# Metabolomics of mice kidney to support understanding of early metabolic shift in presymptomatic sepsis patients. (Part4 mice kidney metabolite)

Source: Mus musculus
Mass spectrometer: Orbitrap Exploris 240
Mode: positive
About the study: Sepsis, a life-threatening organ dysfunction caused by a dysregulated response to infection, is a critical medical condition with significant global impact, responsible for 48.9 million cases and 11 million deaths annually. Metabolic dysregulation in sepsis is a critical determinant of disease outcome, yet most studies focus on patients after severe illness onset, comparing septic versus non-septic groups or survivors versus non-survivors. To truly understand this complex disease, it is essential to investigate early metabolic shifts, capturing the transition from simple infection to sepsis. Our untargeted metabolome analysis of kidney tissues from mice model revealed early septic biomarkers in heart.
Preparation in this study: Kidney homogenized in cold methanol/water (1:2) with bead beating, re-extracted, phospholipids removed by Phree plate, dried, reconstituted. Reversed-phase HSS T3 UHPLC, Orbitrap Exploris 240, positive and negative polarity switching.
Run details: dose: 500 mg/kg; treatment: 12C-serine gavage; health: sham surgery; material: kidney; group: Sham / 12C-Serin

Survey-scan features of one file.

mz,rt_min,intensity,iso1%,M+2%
350.987,7.88,7.6e5,-,-
254.994,7.88,5.8e5,-,-
98.984,7.88,5.4e5,-,-
176.989,7.88,4.5e5,-,-
244.206,7.89,4.2e5,-,-
398.242,7.91,4.6e5,-,-
223.116,7.91,1.9e5,-,-
266.139,7.92,7.3e5,-,-
197.154,7.92,3.2e5,-,-
210.185,7.92,2.9e5,-,-
202.180,7.94,6.1e5,-,-
242.212,7.94,4.4e5,-,-
248.128,7.94,2.5e5,-,-
620.292,7.95,9.3e5,-,-
240.196,7.95,2.4e5,-,-
163.075,7.96,1.7e5,-,-
225.149,7.97,1.6e6,-,-
277.179,7.97,3.5e5,-,-
396.275,7.97,3.1e5,-,-
217.143,7.97,2.4e5,-,-
447.347,7.97,1.8e5,-,-
81.070,7.98,1.3e6,-,-
139.148,7.98,1.2e6,-,-
177.127,7.98,8.8e5,-,-
179.107,7.98,8.7e5,-,-
135.080,7.98,7.4e5,-,-
309.204,7.98,6.1e5,-,-
251.107,7.98,6.0e5,-,-
97.101,7.98,4.9e5,-,-
203.128,7.98,2.8e5,-,-
187.148,7.98,2.7e5,-,-
427.317,7.99,3.0e5,-,-
205.159,7.99,2.4e5,-,-
449.299,7.99,1.9e5,-,-
340.348,8.00,3.0e5,-,-
269.174,8.00,1.9e5,-,-
225.196,8.01,1.2e6,-,-
371.241,8.01,1.2e6,24,-
209.154,8.01,1.1e6,-,-
228.269,8.01,7.6e5,-,-
181.122,8.01,3.1e5,-,-
314.850,8.01,3.1e5,-,-
213.149,8.01,3.1e5,-,-
285.206,8.01,3.1e5,-,-
307.188,8.01,2.3e5,-,-
213.185,8.01,2.2e5,-,-
295.190,8.02,5.1e5,-,-
318.281,8.02,4.0e5,-,-
297.242,8.02,2.6e5,-,-
339.215,8.02,2.6e5,-,-
267.195,8.02,2.5e5,-,-
279.232,8.02,2.0e5,-,-
521.657,8.02,1.7e5,-,-
198.185,8.03,7.8e5,-,-
376.298,8.03,7.5e5,-,-
299.062,8.03,4.2e5,-,-
539.229,8.03,2.2e5,-,-
313.077,8.03,2.2e5,-,-
167.091,8.03,1.9e5,-,-
288.290,8.06,9.9e5,21,-
258.206,8.06,1.9e5,-,-
227.201,8.07,6.9e5,-,-
700.729,8.07,3.8e5,103,-
319.175,8.07,3.6e5,-,-
384.275,8.07,3.4e5,-,-
223.169,8.07,2.8e5,-,-
336.931,8.07,1.8e5,-,-
302.269,8.08,1.6e6,-,-
249.206,8.08,1.6e6,14,-
446.254,8.08,1.2e6,-,-
437.194,8.08,1.1e6,-,-
119.086,8.08,9.6e5,-,-
460.270,8.08,5.1e5,-,-
281.138,8.08,4.0e5,-,-
184.170,8.08,3.7e5,-,-
173.154,8.08,3.6e5,-,-
453.168,8.08,3.5e5,-,-
341.305,8.08,3.2e5,-,-
369.384,8.08,3.0e5,-,-
488.301,8.08,2.6e5,-,-
255.157,8.08,2.3e5,-,-
251.173,8.08,2.1e5,-,-
183.174,8.08,2.1e5,-,-
381.298,8.09,1.4e6,28,-
219.138,8.09,1.1e6,-,-
359.316,8.09,5.9e5,-,-
271.188,8.09,3.2e5,-,-
115.112,8.09,2.7e5,-,-
382.837,8.09,2.4e5,-,-
254.211,8.10,4.4e5,-,-
123.092,8.10,1.7e5,-,-
230.248,8.11,8.1e5,-,-
214.253,8.12,4.6e5,-,-
225.128,8.12,3.9e5,-,-
217.122,8.12,3.8e5,-,-
283.188,8.12,3.4e5,-,-
331.217,8.12,3.1e5,-,-
193.159,8.12,2.5e5,-,-
171.102,8.13,1.8e6,-,-
129.055,8.13,8.4e5,-,-
189.112,8.13,8.0e5,-,-
430.347,8.13,6.2e5,-,-
143.070,8.13,4.3e5,-,-
253.180,8.13,4.0e5,-,-
377.300,8.13,3.5e5,-,-
111.044,8.13,3.2e5,-,-
275.222,8.13,2.0e5,-,-
153.091,8.13,1.8e5,-,-
209.154,8.14,1.5e6,16,-
249.146,8.14,1.0e6,-,-
706.329,8.14,5.8e5,-,-
177.127,8.14,3.9e5,-,-
253.141,8.14,3.4e5,-,-
219.174,8.14,2.9e5,-,-
149.132,8.14,2.8e5,-,-
244.191,8.14,2.0e5,-,-
221.117,8.15,1.4e6,-,-
135.080,8.15,1.3e6,-,-
278.209,8.15,1.2e6,-,-
310.235,8.15,9.7e5,-,-
277.180,8.15,8.5e5,-,-
149.096,8.15,6.7e5,-,-
201.127,8.15,5.1e5,-,-
135.117,8.15,3.8e5,-,-
153.127,8.15,3.5e5,-,-
294.206,8.15,3.2e5,-,-
149.060,8.15,2.5e5,-,-
294.183,8.15,1.9e5,-,-
239.201,8.15,1.8e5,-,-
290.269,8.16,1.0e6,-,-
269.211,8.16,1.7e5,-,-
387.193,8.18,4.3e5,-,-
182.009,8.18,2.0e5,-,-
304.894,8.21,4.5e5,-,-
356.186,8.21,3.6e5,-,-
347.125,8.22,1.4e6,21,-
311.128,8.22,5.3e5,-,-
223.075,8.22,3.0e5,-,-
363.100,8.22,2.1e5,-,-
230.248,8.23,4.9e5,-,-
149.023,8.24,1.4e6,-,-
177.055,8.24,7.6e5,-,-
251.127,8.24,4.3e5,-,-
129.127,8.24,3.4e5,-,-
217.143,8.24,2.1e5,-,-
217.162,8.24,2.0e5,-,-
237.080,8.24,1.9e5,-,-
623.388,8.25,1.6e6,-,-
239.162,8.25,1.1e6,-,-
263.082,8.25,6.2e5,-,-
203.143,8.25,4.2e5,-,-
74.060,8.25,2.1e5,-,-
601.375,8.26,1.6e6,28,-
111.117,8.26,9.9e5,-,-
229.143,8.26,8.4e5,-,-
304.300,8.26,8.4e5,-,-
580.365,8.26,4.4e5,-,-
343.209,8.26,2.6e5,-,-
173.078,8.26,1.7e5,-,-
315.093,8.27,1.3e6,-,-
224.062,8.27,9.3e5,-,-
332.120,8.27,7.6e5,-,-
298.082,8.27,7.2e5,-,-
297.204,8.27,6.2e5,-,-
452.871,8.27,3.0e5,-,-
243.195,8.27,2.2e5,-,-
288.290,8.28,1.7e6,-,-
491.309,8.28,1.5e6,55,-
337.075,8.28,1.4e6,24,-
469.296,8.28,1.2e6,-,-
299.062,8.28,1.0e6,-,-
447.283,8.28,8.2e5,-,-
225.061,8.28,6.9e5,-,-
268.227,8.28,6.8e5,-,-
788.480,8.28,5.4e5,-,-
430.888,8.28,5.1e5,-,-
832.506,8.28,5.0e5,-,-
299.078,8.28,4.5e5,-,-
425.270,8.28,4.5e5,-,-
432.886,8.28,4.4e5,-,-
428.891,8.28,2.8e5,-,-
116.986,8.28,1.8e5,-,-
744.454,8.30,5.9e5,-,-
700.428,8.30,5.7e5,-,-
612.374,8.30,4.0e5,-,-
290.209,8.30,3.0e5,-,-
831.236,8.31,2.4e5,-,-
325.201,8.32,5.5e5,-,-
689.428,8.32,4.5e5,73,-
567.364,8.32,4.1e5,-,-
711.440,8.32,2.1e5,-,-
645.401,8.33,1.5e6,71,-
667.414,8.33,8.7e5,66,-
185.154,8.33,3.8e5,-,-
167.143,8.33,3.3e5,-,-
723.935,8.33,2.8e5,-,-
279.195,8.33,2.5e5,-,-
830.986,8.33,2.4e5,-,-
267.157,8.33,2.2e5,-,-
149.132,8.33,1.9e5,-,-
249.183,8.34,1.0e6,-,-
191.179,8.34,7.6e5,-,-
209.190,8.34,7.2e5,-,-
135.117,8.34,3.4e5,-,-
310.201,8.35,6.6e5,-,-
337.272,8.35,4.4e5,-,-
315.157,8.35,2.8e5,-,-
237.185,8.35,2.7e5,-,-
294.206,8.36,1.2e6,-,-
272.258,8.36,4.8e5,-,-
221.117,8.36,4.8e5,-,-
964.585,8.36,4.0e5,-,-
264.873,8.36,2.8e5,-,-
438.770,8.36,2.6e5,-,-
460.781,8.36,2.4e5,-,-
788.480,8.37,1.8e6,45,-
231.159,8.37,1.5e6,-,-
425.270,8.37,1.5e6,44,-
832.506,8.37,1.4e6,43,-
876.532,8.37,8.6e5,59,-
403.257,8.37,7.4e5,50,-
920.558,8.37,6.4e5,47,-
307.248,8.37,2.6e5,-,-
115.038,8.37,2.4e5,-,-
394.743,8.37,1.8e5,-,-
175.096,8.38,7.6e5,-,-
119.034,8.38,4.5e5,-,-
269.173,8.38,4.1e5,-,-
612.375,8.39,1.7e6,33,-
568.348,8.39,1.3e6,36,-
524.322,8.39,8.8e5,33,-
480.296,8.39,5.8e5,-,-
436.269,8.39,3.8e5,-,-
309.206,8.40,1.6e6,-,-
367.257,8.42,4.2e5,-,-
330.228,8.43,3.3e5,-,-
183.102,8.44,4.7e5,-,-
256.191,8.44,4.7e5,-,-
135.080,8.44,4.3e5,-,-
165.091,8.44,2.7e5,-,-
86.060,8.44,2.7e5,-,-
296.222,8.44,2.1e5,-,-
205.159,8.45,8.0e5,-,-
310.201,8.45,7.6e5,-,-
368.301,8.45,4.5e5,-,-
265.180,8.45,2.2e5,-,-
315.157,8.45,2.2e5,-,-
198.185,8.46,2.6e5,-,-
301.249,8.47,6.5e5,-,-
289.194,8.47,2.0e5,-,-
291.196,8.48,9.4e5,20,-
331.188,8.48,8.6e5,22,-
253.143,8.48,3.1e5,-,-
165.055,8.48,3.0e5,-,-
197.081,8.48,2.0e5,-,-
240.232,8.49,3.9e5,-,-
415.245,8.49,2.0e5,-,-
365.278,8.50,9.0e5,-,-
186.185,8.50,2.7e5,-,-
280.248,8.52,7.6e5,-,-
263.222,8.52,4.6e5,-,-
203.107,8.53,1.6e6,15,-
221.117,8.53,1.1e6,14,-
238.144,8.53,5.7e5,-,-
294.206,8.53,3.6e5,-,-
320.243,8.53,3.4e5,-,-
315.135,8.53,3.3e5,-,-
230.211,8.54,3.6e5,-,-
367.246,8.54,2.2e5,-,-
459.272,8.55,4.3e5,-,-
253.214,8.56,2.2e5,-,-
594.396,8.56,2.0e5,-,-
503.298,8.59,5.3e5,-,-
235.169,8.61,1.3e6,13,-
256.264,8.61,1.8e5,-,-
222.112,8.61,1.7e5,-,-
256.300,8.63,8.0e5,17,-
547.324,8.63,3.5e5,-,-
682.290,8.64,5.4e5,-,-
194.115,8.64,2.0e5,-,-
247.167,8.65,2.0e5,-,-
337.246,8.66,1.8e5,-,-
591.350,8.66,1.7e5,-,-
267.157,8.67,7.7e5,-,-
129.055,8.67,6.6e5,-,-
189.112,8.67,6.2e5,-,-
87.044,8.67,5.7e5,-,-
316.321,8.67,1.9e5,-,-
189.073,8.68,1.5e6,-,-
87.084,8.68,2.2e5,-,-
297.243,8.69,5.0e5,-,-
337.235,8.69,4.9e5,-,-
332.280,8.69,4.7e5,-,-
279.232,8.69,4.0e5,-,-
315.253,8.69,3.0e5,-,-
382.296,8.70,4.5e5,-,-
181.159,8.70,2.0e5,-,-
315.264,8.71,7.8e5,22,-
698.265,8.71,2.6e5,-,-
425.775,8.72,1.8e5,54,-
310.235,8.74,7.9e5,-,-
186.185,8.74,1.9e5,-,-
288.922,8.74,1.8e5,-,-
288.253,8.75,1.7e6,17,-
219.174,8.76,4.8e5,-,-
212.201,8.76,4.5e5,-,-
279.204,8.76,3.5e5,-,-
163.075,8.76,3.0e5,-,-
161.096,8.77,5.4e5,-,-
267.172,8.77,4.4e5,-,-
98.984,8.77,3.4e5,-,-
177.127,8.77,2.7e5,-,-
211.109,8.77,2.4e5,-,-
331.284,8.78,2.4e5,-,-
308.900,8.79,2.3e5,-,-
444.362,8.80,1.2e6,40,-
503.290,8.80,6.7e5,-,-
581.233,8.80,5.9e5,-,-
394.303,8.80,5.6e5,-,-
497.272,8.80,5.0e5,-,-
681.486,8.80,3.8e5,-,-
452.279,8.80,3.3e5,-,-
179.064,8.80,2.3e5,-,-
136.022,8.80,1.8e5,-,-
93.628,8.81,1.4e6,-,-
93.853,8.81,1.1e6,-,-
94.180,8.81,1.1e6,-,-
91.849,8.81,9.5e5,-,-
824.626,8.81,8.8e5,-,-
213.149,8.81,8.8e5,-,-
412.336,8.81,6.8e5,-,-
846.610,8.81,6.3e5,-,-
646.437,8.81,6.2e5,63,-
513.245,8.81,6.1e5,-,-
457.358,8.81,6.0e5,-,-
107.588,8.81,5.7e5,-,-
94.292,8.81,5.6e5,-,-
839.641,8.81,5.2e5,-,-
869.599,8.81,4.6e5,-,-
840.644,8.81,4.5e5,-,-
613.170,8.81,4.2e5,-,-
878.547,8.81,4.2e5,-,-
856.675,8.81,3.3e5,-,-
499.265,8.81,3.2e5,-,-
141.102,8.81,2.3e5,-,-
251.047,8.81,2.2e5,-,-
203.086,8.82,1.1e6,-,-
413.320,8.82,1.0e6,-,-
316.321,8.82,8.2e5,-,-
657.428,8.82,8.2e5,83,-
868.656,8.82,6.3e5,56,-
474.354,8.82,5.4e5,-,-
901.535,8.82,5.1e5,-,-
341.278,8.82,3.8e5,-,-
603.214,8.82,2.7e5,-,-
130.963,8.82,2.6e5,-,-
308.936,8.82,2.5e5,-,-
635.152,8.82,2.0e5,-,-
174.128,8.82,1.7e5,-,-
451.276,8.83,1.1e6,-,-
778.596,8.83,8.2e5,-,-
419.316,8.83,2.7e5,-,-
257.211,8.84,1.2e6,19,-
366.285,8.84,8.3e5,-,-
349.259,8.84,6.5e5,-,-
248.258,8.84,5.9e5,-,-
628.551,8.84,3.1e5,-,-
310.311,8.86,1.2e6,21,-
387.214,8.86,6.0e5,-,-
87.077,8.86,2.5e5,-,-
380.301,8.86,2.4e5,-,-
239.070,8.86,2.3e5,-,-
335.125,8.87,1.2e6,20,-
163.039,8.88,1.7e6,-,-
265.216,8.88,5.4e5,-,-
195.102,8.88,5.2e5,-,-
177.091,8.88,2.0e5,-,-
266.209,8.89,1.5e6,13,-
269.248,8.89,5.6e5,-,-
223.097,8.89,4.6e5,-,-
332.292,8.90,3.4e5,-,-
309.119,8.91,2.6e5,-,-
251.128,8.91,2.3e5,-,-
445.277,8.91,1.9e5,-,-
361.222,8.92,1.7e6,22,-
383.204,8.92,7.6e5,-,-
378.249,8.92,2.5e5,-,-
101.060,8.92,1.8e5,-,-
129.055,8.93,6.3e5,-,-
299.079,8.93,5.1e5,-,-
203.128,8.93,4.2e5,-,-
281.173,8.93,3.8e5,-,-
149.045,8.93,3.7e5,-,-
143.070,8.93,2.7e5,-,-
111.044,8.93,2.0e5,-,-
330.210,8.93,1.7e5,-,-
223.064,8.94,1.6e6,-,-
222.183,8.94,1.3e6,17,-
167.055,8.94,1.0e6,-,-
371.101,8.94,8.1e5,30,-
